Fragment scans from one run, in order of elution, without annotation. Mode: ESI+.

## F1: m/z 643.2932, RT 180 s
• 643.2970 / 0.38
• 641.2977 / 1.00
• 640.9993 / 0.03
• 628.9780 / 0.03
• 584.2998 / 0.05
• 583.2902 / 0.13
• 539.1992 / 0.03
• 525.2921 / 0.07
• 480.6764 / 0.02
• 207.0218 / 0.02
• 175.0966 / 0.02

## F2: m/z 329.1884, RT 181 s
• 329.1842 / 0.10
• 322.1357 / 0.03
• 309.1923 / 0.05
• 283.1811 / 0.06
• 265.1620 / 0.05
• 221.1392 / 0.10
• 210.1170 / 0.16
• 188.1052 / 0.22
• 178.1158 / 0.04
• 177.1120 / 0.24
• 175.0956 / 0.07
• 166.0906 / 0.42
• 157.0851 / 0.03
• 155.1035 / 0.05
• 149.1348 / 0.03
• 144.0770 / 0.64
• 133.0870 / 0.65
• 131.0688 / 0.04
• 107.0575 / 0.03
• 90.0643 / 0.10
• 89.0593 / 1.00
• 87.0454 / 0.08

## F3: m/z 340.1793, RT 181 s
• 340.1787 / 1.00
• 338.6729 / 0.01
• 338.1707 / 0.03
• 337.6643 / 0.01
• 337.1775 / 0.01
• 315.6640 / 0.01
• 210.1140 / 0.01
• 177.1108 / 0.01
• 166.0884 / 0.01
• 155.0996 / 0.01
• 144.0769 / 0.01
• 133.0891 / 0.01
• 90.0613 / 0.01
• 89.0588 / 0.03

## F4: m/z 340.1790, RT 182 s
• 340.1795 / 1.00
• 338.6772 / 0.01
• 338.1736 / 0.03
• 337.6753 / 0.01
• 337.1662 / 0.01
• 177.1152 / 0.01
• 167.0916 / 0.01
• 166.0893 / 0.01
• 133.0871 / 0.01
• 89.0599 / 0.03

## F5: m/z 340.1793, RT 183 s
• 340.1793 / 1.00
• 338.1696 / 0.01
• 337.6767 / 0.01
• 329.6911 / 0.01
• 278.1874 / 0.01
• 254.1426 / 0.01
• 199.0892 / 0.01
• 188.1039 / 0.01
• 182.0863 / 0.01
• 177.1126 / 0.01
• 166.0895 / 0.01
• 144.0760 / 0.01
• 133.0861 / 0.02
• 89.0604 / 0.01

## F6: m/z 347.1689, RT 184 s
• 347.1688 / 1.00
• 345.1557 / 0.03
• 344.1594 / 0.02
• 305.1574 / 0.02
• 297.1661 / 0.02
• 293.0774 / 0.02
• 283.2578 / 0.01
• 282.1082 / 0.02
• 265.1559 / 0.02
• 248.0345 / 0.01
• 235.0932 / 0.04
• 223.1617 / 0.02
• 215.0848 / 0.01
• 210.1158 / 0.02
• 204.0723 / 0.03
• 189.1102 / 0.02
• 174.0835 / 0.02
• 162.9959 / 0.02
• 114.1280 / 0.01
• 109.1032 / 0.02
• 95.0851 / 0.02
• 89.0591 / 0.02

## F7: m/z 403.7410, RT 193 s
• 395.7222 / 0.13
• 395.2270 / 0.47
• 384.7350 / 0.11
• 384.2352 / 0.14
• 381.1959 / 0.10
• 276.1563 / 0.06
• 254.1447 / 0.09
• 233.0699 / 0.07
• 232.1316 / 0.18
• 221.1400 / 0.20
• 210.1157 / 0.31
• 207.0549 / 0.07
• 199.1240 / 0.06
• 188.1029 / 0.55
• 177.1126 / 0.40
• 175.0938 / 0.06
• 166.0896 / 0.45
• 144.0782 / 0.34
• 133.0858 / 0.75
• 124.0813 / 0.06
• 90.0639 / 0.06
• 89.0598 / 1.00

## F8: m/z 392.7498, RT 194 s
• 391.1983 / 0.07
• 384.2465 / 0.07
• 265.1620 / 0.06
• 221.1394 / 0.30
• 210.1135 / 0.05
• 199.1251 / 0.22
• 188.1023 / 0.11
• 177.1128 / 0.50
• 168.1076 / 0.12
• 166.0879 / 0.06
• 155.1023 / 0.08
• 146.0934 / 0.12
• 144.0782 / 0.06
• 133.0858 / 0.74
• 131.0712 / 0.11
• 124.0793 / 0.08
• 113.0613 / 0.06
• 103.0370 / 0.09
• 102.0689 / 0.11
• 89.0591 / 1.00
• 87.0453 / 0.06
• 80.0553 / 0.09

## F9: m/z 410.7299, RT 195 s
• 409.1640 / 0.15
• 406.2548 / 0.21
• 402.2196 / 0.35
• 397.3176 / 0.15
• 391.2268 / 0.15
• 375.1939 / 0.16
• 279.1398 / 0.23
• 261.1311 / 0.16
• 232.1276 / 0.26
• 217.1086 / 0.20
• 210.1175 / 0.18
• 188.1019 / 0.56
• 177.1128 / 0.36
• 173.0781 / 0.43
• 166.0849 / 0.15
• 155.1003 / 0.17
• 151.0655 / 0.19
• 133.0844 / 0.67
• 104.0399 / 0.16
• 103.0372 / 0.43
• 89.0593 / 1.00
• 87.0450 / 0.41

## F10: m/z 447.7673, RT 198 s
• 439.7568 / 0.25
• 439.2548 / 0.45
• 436.7754 / 0.09
• 428.7640 / 0.08
• 428.2668 / 0.22
• 298.1671 / 0.09
• 276.1596 / 0.08
• 265.1681 / 0.09
• 254.1440 / 0.16
• 243.1522 / 0.07
• 232.1304 / 0.21
• 221.1386 / 0.18
• 210.1164 / 0.27
• 199.1251 / 0.07
• 188.1039 / 0.43
• 177.1116 / 0.42
• 166.0904 / 0.42
• 155.0987 / 0.12
• 144.0780 / 0.22
• 133.0853 / 0.71
• 89.0592 / 1.00
• 87.0452 / 0.09

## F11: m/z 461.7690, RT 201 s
• 265.1652 / 0.06
• 254.1457 / 0.07
• 243.1525 / 0.09
• 232.1290 / 0.10
• 221.1393 / 0.21
• 210.1165 / 0.22
• 199.1243 / 0.10
• 188.1036 / 0.34
• 178.1174 / 0.07
• 177.1122 / 0.52
• 175.0952 / 0.09
• 168.1068 / 0.06
• 166.0905 / 0.42
• 155.0994 / 0.09
• 144.0765 / 0.25
• 134.0913 / 0.06
• 133.0854 / 0.93
• 131.0687 / 0.07
• 124.0803 / 0.05
• 102.0680 / 0.08
• 89.0592 / 1.00
• 87.0428 / 0.08

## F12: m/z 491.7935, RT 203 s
• 491.7891 / 0.26
• 484.2777 / 0.09
• 483.7794 / 0.41
• 483.2805 / 0.64
• 481.3035 / 0.10
• 480.8004 / 0.11
• 472.2927 / 0.16
• 461.2669 / 0.07
• 276.1587 / 0.19
• 254.1427 / 0.32
• 243.1528 / 0.10
• 232.1306 / 0.34
• 221.1380 / 0.23
• 210.1149 / 0.28
• 199.1240 / 0.08
• 188.1043 / 0.42
• 177.1121 / 0.52
• 166.0896 / 0.30
• 144.0769 / 0.26
• 133.0856 / 1.00
• 89.0592 / 0.86
• 87.0427 / 0.07

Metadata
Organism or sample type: Homo sapiens
MS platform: maXis impact HD
Sample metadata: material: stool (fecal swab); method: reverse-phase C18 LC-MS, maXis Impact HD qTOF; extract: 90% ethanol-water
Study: American Gut Phase 1 - Metabolomics
